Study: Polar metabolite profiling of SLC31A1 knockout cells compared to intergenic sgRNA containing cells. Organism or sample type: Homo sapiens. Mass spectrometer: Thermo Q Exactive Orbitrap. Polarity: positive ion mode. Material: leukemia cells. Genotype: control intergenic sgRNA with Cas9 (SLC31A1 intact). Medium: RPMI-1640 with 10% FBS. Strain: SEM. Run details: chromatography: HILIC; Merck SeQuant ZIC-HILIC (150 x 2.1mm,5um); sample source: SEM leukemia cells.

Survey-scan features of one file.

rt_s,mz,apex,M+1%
7,125.090,2.3e5,-
13,103.086,5.0e5,-
13,119.081,2.9e5,-
24,140.082,5.9e5,-
24,137.082,4.8e5,-
24,151.098,3.0e5,-
24,73.076,2.3e5,-
24,154.097,2.3e5,-
24,179.093,2.3e5,-
24,155.093,2.2e5,-
24,156.077,2.1e5,-
24,167.093,1.9e5,-
24,163.098,1.8e5,-
24,149.082,1.5e5,-
24,141.077,1.5e5,-
24,165.077,1.5e5,-
24,153.077,1.2e5,-
24,139.098,1.2e5,-
24,142.061,1.2e5,-
24,142.097,1.1e5,-
24,84.056,1.1e5,-
24,102.066,1.0e5,-
25,98.071,9.8e5,-
25,103.087,5.7e5,-
25,119.081,3.0e5,-
25,126.103,1.4e5,-
39,171.149,9.9e5,-
50,119.081,1.6e5,-
52,171.149,1.0e6,-
63,98.071,1.1e6,-
63,112.087,6.6e5,-
63,73.076,5.9e5,-
63,97.076,4.3e5,-
63,102.066,2.6e5,-
63,145.097,1.7e5,-
63,116.082,1.7e5,-
63,75.055,1.3e5,-
63,115.087,1.2e5,-
63,89.071,1.2e5,-
63,100.050,1.0e5,-
